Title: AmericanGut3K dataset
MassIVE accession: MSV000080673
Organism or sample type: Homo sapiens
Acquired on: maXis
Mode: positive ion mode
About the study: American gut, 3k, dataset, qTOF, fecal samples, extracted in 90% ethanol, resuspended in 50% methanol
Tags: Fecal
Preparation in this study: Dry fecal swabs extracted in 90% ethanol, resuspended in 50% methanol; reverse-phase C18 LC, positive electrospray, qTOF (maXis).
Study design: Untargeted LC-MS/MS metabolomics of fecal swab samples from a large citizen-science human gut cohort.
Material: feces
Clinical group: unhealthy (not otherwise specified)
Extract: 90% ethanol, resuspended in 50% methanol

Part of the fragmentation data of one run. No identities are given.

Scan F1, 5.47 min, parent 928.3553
-----
109.0667 = 8
201.1147 = 9
269.0659 = 6
310.0707 = 100
311.0741 = 29
313.0711 = 7
353.1297 = 6
791.3654 = 6
802.3422 = 7
928.3499 = 23
-----

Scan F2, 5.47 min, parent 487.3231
-----
149.1328 = 68
178.0494 = 70
253.1663 = 60
357.1456 = 88
360.0158 = 62
381.1454 = 60
383.0991 = 82
405.1826 = 70
417.9773 = 62
442.1956 = 100
-----

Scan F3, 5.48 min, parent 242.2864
-----
128.0192 = 7
175.9544 = 9
184.0437 = 10
194.0563 = 5
196.1760 = 7
202.9695 = 9
217.0193 = 6
223.2110 = 7
226.1428 = 5
242.2863 = 100
-----

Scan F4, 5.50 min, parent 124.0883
-----
84.9553 = 3
99.9464 = 11
107.0695 = 6
113.9601 = 4
114.9622 = 5
124.0880 = 100
-----

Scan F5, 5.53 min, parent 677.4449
-----
102.0693 = 13
264.8768 = 13
349.1862 = 12
357.2283 = 13
407.1534 = 12
546.1166 = 13
579.8713 = 12
588.2527 = 13
675.0308 = 12
677.4442 = 100
-----

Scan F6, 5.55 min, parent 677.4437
-----
151.0782 = 9
151.9869 = 10
155.0962 = 10
183.1160 = 10
353.2253 = 9
381.2460 = 9
609.8740 = 10
614.5408 = 19
628.3409 = 12
677.4435 = 100
-----

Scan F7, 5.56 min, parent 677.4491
-----
89.0570 = 12
200.1467 = 9
225.1362 = 8
248.1695 = 8
312.2012 = 8
323.8487 = 9
332.2221 = 11
412.4926 = 11
625.3614 = 12
677.4462 = 100
-----

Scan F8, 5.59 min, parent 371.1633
-----
81.0703 = 8
105.0715 = 8
141.1115 = 9
149.0214 = 9
155.0103 = 11
226.0732 = 8
246.9215 = 9
276.9820 = 9
348.7472 = 9
371.1627 = 100
-----

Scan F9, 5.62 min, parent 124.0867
-----
111.0601 = 10
124.0872 = 100
-----

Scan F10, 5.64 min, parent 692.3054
-----
137.1013 = 8
175.1538 = 6
179.1045 = 9
191.1026 = 9
209.1207 = 10
292.0609 = 12
310.0733 = 100
311.0733 = 14
312.0680 = 6
333.2088 = 6
-----

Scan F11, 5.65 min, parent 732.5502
-----
103.0742 = 14
117.0891 = 25
144.0798 = 17
171.1169 = 15
175.1310 = 19
200.1467 = 14
307.1735 = 18
486.6881 = 20
633.3561 = 17
732.5522 = 100
-----

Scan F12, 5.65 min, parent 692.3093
-----
123.0811 = 6
151.0754 = 8
181.1261 = 8
240.0671 = 6
251.0758 = 8
310.0376 = 10
310.0718 = 100
311.0752 = 7
357.1487 = 7
660.2759 = 10
-----

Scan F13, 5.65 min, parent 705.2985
-----
248.1262 = 10
255.2070 = 7
306.0356 = 8
350.0687 = 6
357.1382 = 8
359.1527 = 7
619.2540 = 8
639.0483 = 6
702.7081 = 8
705.2999 = 100
-----

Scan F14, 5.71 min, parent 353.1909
-----
95.0862 = 12
99.0406 = 9
151.1464 = 18
230.1498 = 14
240.0724 = 10
270.1008 = 12
313.2840 = 10
331.2020 = 13
349.3113 = 11
353.1956 = 100
-----

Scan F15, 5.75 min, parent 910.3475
-----
115.9603 = 8
175.1191 = 10
179.0094 = 8
198.9780 = 8
310.0699 = 100
463.2303 = 8
467.0674 = 8
638.5609 = 11
809.5903 = 9
906.6317 = 9
-----

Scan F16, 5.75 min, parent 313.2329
-----
91.0544 = 8
107.0819 = 12
123.1198 = 11
125.0181 = 10
167.0173 = 9
253.2120 = 8
267.2364 = 12
297.2581 = 8
311.2169 = 10
313.2352 = 100
-----

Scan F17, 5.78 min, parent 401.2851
-----
109.1040 = 10
115.9621 = 17
164.9580 = 7
171.0166 = 10
346.9979 = 8
356.9903 = 18
367.0026 = 15
399.2427 = 10
399.2634 = 10
401.2910 = 100
-----

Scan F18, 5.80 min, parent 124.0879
-----
84.0506 = 5
90.9520 = 7
124.0869 = 100
-----

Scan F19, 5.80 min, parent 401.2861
-----
95.0880 = 11
114.0106 = 10
115.9583 = 15
157.0671 = 8
179.0548 = 8
356.9912 = 11
357.2362 = 9
366.9961 = 9
369.0101 = 11
401.2907 = 100
-----

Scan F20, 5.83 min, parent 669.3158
-----
187.1182 = 12
235.0457 = 13
338.1888 = 12
345.2105 = 12
432.1259 = 11
489.2360 = 12
563.8433 = 12
609.2985 = 20
667.3317 = 18
669.3147 = 100
-----

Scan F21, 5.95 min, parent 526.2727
-----
75.0224 = 12
115.9603 = 13
137.1400 = 13
147.1154 = 16
177.1189 = 14
405.2326 = 15
407.2080 = 12
465.2447 = 78
465.3587 = 14
526.2697 = 100
-----

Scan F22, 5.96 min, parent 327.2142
-----
77.0050 = 13
83.0869 = 7
89.0599 = 7
95.0174 = 15
153.0876 = 10
219.0191 = 7
250.9993 = 7
251.0316 = 7
275.2019 = 12
327.2179 = 100
-----

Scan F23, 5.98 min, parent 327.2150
-----
77.0047 = 8
133.0899 = 9
178.0783 = 6
183.1192 = 7
205.0383 = 8
249.2578 = 7
285.2727 = 7
309.1673 = 7
325.2677 = 9
327.2141 = 100
-----

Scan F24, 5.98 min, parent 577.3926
-----
80.0544 = 6
102.0678 = 6
203.1332 = 5
217.1354 = 7
281.2077 = 5
326.1779 = 7
380.2639 = 5
501.7113 = 7
511.2264 = 5
577.3950 = 100
-----

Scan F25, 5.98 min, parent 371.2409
-----
95.0878 = 5
147.1200 = 5
173.0698 = 7
265.1138 = 4
265.2227 = 5
324.0091 = 4
366.2372 = 5
369.1860 = 5
369.3855 = 4
371.2436 = 100
-----

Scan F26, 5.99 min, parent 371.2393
-----
142.9179 = 3
185.0735 = 3
278.1755 = 3
313.2519 = 3
327.1743 = 3
348.7549 = 3
358.0109 = 5
369.1642 = 4
369.2980 = 3
371.2414 = 100
-----

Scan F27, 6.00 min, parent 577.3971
-----
147.1169 = 7
170.0235 = 10
209.1483 = 8
272.8919 = 8
292.1071 = 9
440.2363 = 14
482.9365 = 9
529.8576 = 8
575.3707 = 10
577.3943 = 100
-----

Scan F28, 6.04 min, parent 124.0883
-----
79.0520 = 4
84.0460 = 5
91.9485 = 8
113.9472 = 8
124.0873 = 100
-----

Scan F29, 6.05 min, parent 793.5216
-----
89.0487 = 8
234.1849 = 8
411.1046 = 8
443.8654 = 9
561.2931 = 9
601.2117 = 9
631.3073 = 8
662.4185 = 9
789.5633 = 10
793.5314 = 100
-----

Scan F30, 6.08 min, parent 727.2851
-----
221.0661 = 10
397.0744 = 14
398.0880 = 20
497.1215 = 12
583.2347 = 11
609.2563 = 15
667.2654 = 17
668.2750 = 10
669.2744 = 13
727.2782 = 100
-----

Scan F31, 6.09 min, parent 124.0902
-----
116.9737 = 5
124.0870 = 100
-----

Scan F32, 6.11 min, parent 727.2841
-----
384.0775 = 7
385.0774 = 7
397.0717 = 8
399.0885 = 9
581.2221 = 7
582.2236 = 6
667.2567 = 15
668.2825 = 14
725.4359 = 7
727.2823 = 100
-----

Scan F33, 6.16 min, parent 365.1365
-----
85.0873 = 8
85.1023 = 11
121.0702 = 8
139.9134 = 12
273.1886 = 6
299.0023 = 8
307.2305 = 6
329.2923 = 6
332.7217 = 12
365.1379 = 100
-----

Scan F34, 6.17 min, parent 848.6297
-----
117.0917 = 21
233.1784 = 29
291.0495 = 24
385.1794 = 17
393.1973 = 18
626.3774 = 15
812.3580 = 16
820.8180 = 17
833.5945 = 15
848.6357 = 100
-----

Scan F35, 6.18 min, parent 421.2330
-----
139.0167 = 7
146.9812 = 26
203.0439 = 8
203.1370 = 6
321.1415 = 13
368.7178 = 8
383.2656 = 11
399.9704 = 7
419.1920 = 8
421.2287 = 100
-----

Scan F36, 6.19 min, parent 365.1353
-----
98.0704 = 11
104.9992 = 10
165.0707 = 7
235.1699 = 7
244.0966 = 7
246.9046 = 8
278.0752 = 7
349.2506 = 9
363.2069 = 7
365.1383 = 100
-----

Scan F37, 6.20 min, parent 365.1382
-----
95.0132 = 8
119.0859 = 7
128.9547 = 7
221.1510 = 8
231.0872 = 7
273.1358 = 10
315.0739 = 10
327.8286 = 9
363.2802 = 8
365.1354 = 100
-----

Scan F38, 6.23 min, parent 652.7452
-----
87.0437 = 47
89.0599 = 100
133.0849 = 94
146.0945 = 55
248.1372 = 59
451.2271 = 49
507.2729 = 43
650.7407 = 57
650.7762 = 60
651.0755 = 66
-----

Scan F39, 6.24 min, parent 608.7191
-----
89.0596 = 100
121.0600 = 29
124.0811 = 31
133.0872 = 74
177.1109 = 71
232.1270 = 39
602.6961 = 39
606.7142 = 61
607.0639 = 40
608.7176 = 64
-----

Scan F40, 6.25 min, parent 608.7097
-----
89.0603 = 100
121.0630 = 42
124.0838 = 35
133.0873 = 68
177.1077 = 63
199.1228 = 33
210.1167 = 48
451.2309 = 52
602.7058 = 33
608.7093 = 52
-----

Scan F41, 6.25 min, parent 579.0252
-----
89.0596 = 93
121.0636 = 60
127.1489 = 53
133.0858 = 100
177.1139 = 90
210.1180 = 65
330.7316 = 49
573.3475 = 78
577.3694 = 49
579.0329 = 64
-----

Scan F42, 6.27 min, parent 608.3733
-----
89.0607 = 52
133.0842 = 60
177.1123 = 69
229.1983 = 53
247.2069 = 65
298.1641 = 57
355.2316 = 55
491.2695 = 60
606.7220 = 65
608.3718 = 100
-----

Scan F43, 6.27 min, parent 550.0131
-----
85.1019 = 31
89.0594 = 68
121.0643 = 29
133.0866 = 100
144.0769 = 36
155.0990 = 37
177.1093 = 41
188.1034 = 42
232.1286 = 30
355.2355 = 35
-----

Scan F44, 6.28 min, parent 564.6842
-----
85.0999 = 100
89.0587 = 43
177.1088 = 57
210.1177 = 49
221.1387 = 60
355.2249 = 43
407.2046 = 71
451.2295 = 38
559.0081 = 55
564.6818 = 56
-----

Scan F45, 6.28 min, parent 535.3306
-----
89.0614 = 100
127.1508 = 40
133.0852 = 86
177.1138 = 58
188.0988 = 40
189.0919 = 37
221.1425 = 45
407.2076 = 42
451.2270 = 45
495.2522 = 40
-----

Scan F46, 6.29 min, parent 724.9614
-----
89.0621 = 23
133.0854 = 34
144.0789 = 16
147.0782 = 12
177.1124 = 10
248.2067 = 10
716.4509 = 10
722.4764 = 38
722.9880 = 13
724.9592 = 100
-----

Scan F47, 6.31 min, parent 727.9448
-----
89.0593 = 18
133.0872 = 9
177.1151 = 9
247.2092 = 11
291.2255 = 12
716.9545 = 10
724.9568 = 49
725.4633 = 48
725.9570 = 22
727.9360 = 100
-----

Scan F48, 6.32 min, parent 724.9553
-----
89.0598 = 43
133.0848 = 21
221.1385 = 15
247.2054 = 16
265.1641 = 17
713.9644 = 30
722.4810 = 33
722.9537 = 16
723.4007 = 19
724.9655 = 100
-----

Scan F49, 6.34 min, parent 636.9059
-----
87.0461 = 21
89.0590 = 56
133.0854 = 74
177.1142 = 26
247.2081 = 25
291.2268 = 23
339.7358 = 19
625.9130 = 28
628.3851 = 40
636.9061 = 100
-----

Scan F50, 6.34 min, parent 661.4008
-----
89.0596 = 9
133.0837 = 15
165.0908 = 8
221.1365 = 9
291.2247 = 7
383.2022 = 8
650.4111 = 7
658.9144 = 19
659.4249 = 25
661.4011 = 100
-----

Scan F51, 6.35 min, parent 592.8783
-----
89.0600 = 20
121.0637 = 39
133.0866 = 18
144.0783 = 34
177.1140 = 33
199.1190 = 22
232.1359 = 18
291.2282 = 30
292.1670 = 19
592.8772 = 100
-----

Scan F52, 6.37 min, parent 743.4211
-----
121.0533 = 4
169.1348 = 4
267.1322 = 3
327.1479 = 4
381.2294 = 9
383.2020 = 100
384.2026 = 15
385.2096 = 7
684.4423 = 6
741.4468 = 6
-----

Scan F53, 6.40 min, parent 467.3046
-----
121.0981 = 9
146.0409 = 10
150.9706 = 10
175.1228 = 13
255.1732 = 10
273.1752 = 10
407.2337 = 15
464.2759 = 14
465.2811 = 19
467.3075 = 100
-----

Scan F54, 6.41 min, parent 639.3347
-----
201.1576 = 10
399.2534 = 17
459.2611 = 12
459.2894 = 9
519.2953 = 9
530.3101 = 9
579.3001 = 13
636.9047 = 11
637.3538 = 25
639.3409 = 100
-----

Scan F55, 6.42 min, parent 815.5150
-----
87.0426 = 3
127.0345 = 3
142.0586 = 3
171.0114 = 3
184.0700 = 4
413.1810 = 3
552.3109 = 3
693.3768 = 3
734.3718 = 3
815.5128 = 100
-----

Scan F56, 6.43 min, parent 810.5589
-----
133.0813 = 100
140.0652 = 41
291.2449 = 47
347.1659 = 35
418.2542 = 53
729.4148 = 39
807.4476 = 41
808.4571 = 60
808.9843 = 60
810.5672 = 81
-----

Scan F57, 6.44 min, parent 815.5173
-----
143.0123 = 4
184.0728 = 8
243.2968 = 5
325.0640 = 5
403.2164 = 5
774.4675 = 5
811.5558 = 5
811.6113 = 6
812.4652 = 9
815.5128 = 100
-----

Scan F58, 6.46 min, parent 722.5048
-----
175.1461 = 37
177.1102 = 44
545.3091 = 45
605.3403 = 37
606.3342 = 39
665.3492 = 37
719.3961 = 56
720.4060 = 39
720.4644 = 44
722.4969 = 100
-----

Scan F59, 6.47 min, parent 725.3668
-----
144.0786 = 10
425.2691 = 15
483.3075 = 11
485.2885 = 13
589.3309 = 13
665.3466 = 16
722.5021 = 16
723.3135 = 15
723.5140 = 14
725.3714 = 100
-----

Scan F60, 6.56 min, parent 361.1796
-----
123.1237 = 7
129.0114 = 6
132.0216 = 9
173.0646 = 12
179.1779 = 8
183.1153 = 6
217.0506 = 9
268.2804 = 9
359.2287 = 7
361.1804 = 100
-----

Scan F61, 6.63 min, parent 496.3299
-----
117.0905 = 6
186.1237 = 10
211.0159 = 8
215.1450 = 15
232.0172 = 6
232.1191 = 8
436.2884 = 8
463.9758 = 5
493.8174 = 15
496.3273 = 100
-----

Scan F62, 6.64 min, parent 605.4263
-----
184.0253 = 4
194.9961 = 3
470.3098 = 5
473.2668 = 4
478.5712 = 4
485.3254 = 5
560.8652 = 4
598.3854 = 5
603.4042 = 4
605.4281 = 100
-----

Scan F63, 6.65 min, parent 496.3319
-----
117.0910 = 11
125.0767 = 8
146.0948 = 6
186.1242 = 7
190.9740 = 7
215.7965 = 7
238.1548 = 11
291.2231 = 17
435.2802 = 8
496.3339 = 100
-----

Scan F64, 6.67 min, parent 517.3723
-----
81.0319 = 6
138.9086 = 9
231.8431 = 8
260.9612 = 7
305.2533 = 9
361.7698 = 8
373.0307 = 9
383.1717 = 7
469.3048 = 6
517.3789 = 100
-----

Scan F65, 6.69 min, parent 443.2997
-----
92.0569 = 4
136.0762 = 12
182.0804 = 25
398.2985 = 4
399.3050 = 8
409.1078 = 5
410.1263 = 4
428.1229 = 9
441.3164 = 8
443.2975 = 100
-----

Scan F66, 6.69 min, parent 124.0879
-----
79.0542 = 3
84.0421 = 3
124.0878 = 100
-----

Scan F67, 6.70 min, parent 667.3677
-----
173.0827 = 10
309.1959 = 11
364.3087 = 11
544.1814 = 13
595.2963 = 9
663.4761 = 12
664.4692 = 27
665.3525 = 11
665.4790 = 10
667.3726 = 100
-----

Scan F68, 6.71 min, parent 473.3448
-----
80.9467 = 27
85.1029 = 21
105.0688 = 26
117.0870 = 23
232.2168 = 59
307.1046 = 49
363.1699 = 100
392.9759 = 20
401.1783 = 19
420.2171 = 20
-----

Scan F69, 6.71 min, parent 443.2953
-----
136.0742 = 9
164.9209 = 10
201.0610 = 9
201.1102 = 10
256.9376 = 8
277.1328 = 11
339.0865 = 8
385.2758 = 11
392.1155 = 9
443.2977 = 100
-----

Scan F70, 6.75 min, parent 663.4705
-----
89.0624 = 5
221.1462 = 4
285.2581 = 4
367.2538 = 5
519.2668 = 9
547.3302 = 7
581.9043 = 5
643.5765 = 4
660.4126 = 5
663.4651 = 100
-----

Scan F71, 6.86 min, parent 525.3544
-----
117.0903 = 22
128.1539 = 9
133.0854 = 21
175.1335 = 9
201.0372 = 9
215.1489 = 11
242.2824 = 9
244.1635 = 13
509.4014 = 27
525.3508 = 100
-----

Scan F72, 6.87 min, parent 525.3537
-----
117.0917 = 10
157.0777 = 5
175.1321 = 8
177.1170 = 10
186.1185 = 10
327.2067 = 7
509.3983 = 17
510.3541 = 5
514.3602 = 6
525.3540 = 100
-----

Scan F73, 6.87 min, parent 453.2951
-----
95.0840 = 11
133.0832 = 9
165.9931 = 8
184.1118 = 8
188.1021 = 11
194.0559 = 20
246.1935 = 9
351.2070 = 18
442.8003 = 14
453.2945 = 100
-----

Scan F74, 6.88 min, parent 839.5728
-----
83.0856 = 4
175.1484 = 5
184.0719 = 6
294.6841 = 4
297.1577 = 4
539.3315 = 4
720.3899 = 7
779.4497 = 10
837.4608 = 12
839.5715 = 100
-----

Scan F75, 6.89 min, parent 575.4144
-----
87.0439 = 6
123.1200 = 6
155.1783 = 5
253.0273 = 5
368.2574 = 9
491.0164 = 6
499.3457 = 6
519.3334 = 7
530.7203 = 6
575.4181 = 100
-----

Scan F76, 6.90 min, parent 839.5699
-----
133.0863 = 13
221.1459 = 12
242.2811 = 15
599.3557 = 13
757.6993 = 13
779.3977 = 12
780.4301 = 16
836.8503 = 15
837.4580 = 17
839.5638 = 100
-----

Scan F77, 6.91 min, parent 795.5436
-----
219.1409 = 4
225.2295 = 5
247.2080 = 4
258.0228 = 4
307.2149 = 4
583.3540 = 7
719.8959 = 6
793.4327 = 12
793.5239 = 8
795.5435 = 100
-----

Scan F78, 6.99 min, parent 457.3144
-----
82.9417 = 5
103.0324 = 6
125.0323 = 5
144.9423 = 5
184.0726 = 7
317.1877 = 9
329.1792 = 5
345.2470 = 6
395.2062 = 5
457.3162 = 100
-----

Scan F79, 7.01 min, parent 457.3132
-----
99.9846 = 3
121.0286 = 4
169.0225 = 5
197.0148 = 4
221.0146 = 4
399.2690 = 4
442.3228 = 3
445.0102 = 4
455.3454 = 4
457.3140 = 100
-----

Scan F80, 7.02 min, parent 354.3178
-----
75.0285 = 14
77.0050 = 16
131.0898 = 12
150.0661 = 21
228.1260 = 14
308.9187 = 15
331.3048 = 100
332.3033 = 34
349.3105 = 13
354.3205 = 51
-----

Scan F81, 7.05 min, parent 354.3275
-----
77.0063 = 11
78.0046 = 12
99.0610 = 17
231.1286 = 11
271.2557 = 10
295.2877 = 15
299.1214 = 11
331.3016 = 100
332.3029 = 27
333.3115 = 18
-----

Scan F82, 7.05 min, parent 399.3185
-----
85.0260 = 85
164.9627 = 51
165.0915 = 59
190.0912 = 71
261.0392 = 71
272.1685 = 68
277.2521 = 100
281.1030 = 51
340.1139 = 56
379.3056 = 54
-----

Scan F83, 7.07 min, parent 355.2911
-----
75.0252 = 27
79.0202 = 25
89.0415 = 22
101.0523 = 17
147.0838 = 31
163.1158 = 28
313.2910 = 40
314.2916 = 17
331.3047 = 100
332.3075 = 35
-----

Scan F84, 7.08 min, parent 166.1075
-----
83.0602 = 4
124.0863 = 100
125.0687 = 13
126.9503 = 5
148.0879 = 7
149.0882 = 7
160.9547 = 4
-----

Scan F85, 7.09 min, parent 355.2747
-----
76.0272 = 7
91.0220 = 10
93.0393 = 8
129.0766 = 11
131.0892 = 7
147.0853 = 8
179.1771 = 7
313.2881 = 45
331.3031 = 100
332.3057 = 62
-----

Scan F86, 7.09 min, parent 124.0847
-----
83.0564 = 3
84.0416 = 2
97.0758 = 2
124.0864 = 100
-----

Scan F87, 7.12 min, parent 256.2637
-----
85.1028 = 5
88.0749 = 5
102.0902 = 6
134.1115 = 5
167.1582 = 3
169.9901 = 5
195.1356 = 4
215.0882 = 4
237.2435 = 6
256.2651 = 100
-----

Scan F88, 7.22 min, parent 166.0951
-----
84.9614 = 6
108.0818 = 4
119.8990 = 9
121.0767 = 4
124.0639 = 14
124.0860 = 47
125.0771 = 5
150.0701 = 7
166.0971 = 100
-----

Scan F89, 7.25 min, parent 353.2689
-----
86.1063 = 12
95.0195 = 10
111.0621 = 14
163.1136 = 10
310.3116 = 11
313.2893 = 27
331.3028 = 100
332.3187 = 20
351.1636 = 13
353.2723 = 74
-----

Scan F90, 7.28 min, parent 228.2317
-----
93.0698 = 8
97.1006 = 9
131.0847 = 5
146.9654 = 10
182.9661 = 5
228.2336 = 100
-----

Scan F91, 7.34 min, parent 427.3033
-----
117.0903 = 18
120.0786 = 18
121.0858 = 8
133.0511 = 8
166.0874 = 52
179.1108 = 8
307.0131 = 9
329.1305 = 9
357.2849 = 9
427.3025 = 100
-----

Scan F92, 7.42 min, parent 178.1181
-----
119.0479 = 21
134.0562 = 4
146.9605 = 6
178.1217 = 100
-----

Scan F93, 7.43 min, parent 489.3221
-----
80.0543 = 7
89.0616 = 29
373.7254 = 7
395.3109 = 7
437.2379 = 8
449.2117 = 7
478.3269 = 14
486.3508 = 7
487.3211 = 18
489.3250 = 100
-----

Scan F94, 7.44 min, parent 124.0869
-----
84.0506 = 5
124.0866 = 100
-----

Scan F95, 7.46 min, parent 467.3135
-----
99.0800 = 16
117.0902 = 10
188.0291 = 15
188.0685 = 9
203.1459 = 9
254.1526 = 9
362.7265 = 10
423.0710 = 10
456.3244 = 10
467.3084 = 100
-----

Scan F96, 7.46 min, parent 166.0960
-----
124.0870 = 100
125.0828 = 7
125.9621 = 5
132.9576 = 7
152.9621 = 6
-----

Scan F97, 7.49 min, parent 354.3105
-----
95.0101 = 9
99.0612 = 11
101.0717 = 10
117.0699 = 15
131.0876 = 14
147.0825 = 10
295.2867 = 19
313.2927 = 19
314.2927 = 19
331.3001 = 100
-----

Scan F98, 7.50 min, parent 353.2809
-----
113.0814 = 14
117.0720 = 30
131.0898 = 16
147.0837 = 37
295.2801 = 13
313.2938 = 47
331.3018 = 100
332.3047 = 24
351.2491 = 19
353.2857 = 14
-----

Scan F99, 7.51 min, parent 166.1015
-----
83.0605 = 24
123.0839 = 7
124.0868 = 100
125.0931 = 14
148.0826 = 6
150.0832 = 11
-----

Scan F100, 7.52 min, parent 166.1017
-----
84.0776 = 11
107.0470 = 9
123.0725 = 9
124.0865 = 100
125.0698 = 20
125.0880 = 29
126.0747 = 8
127.0064 = 5
149.0711 = 7
150.0663 = 10
-----
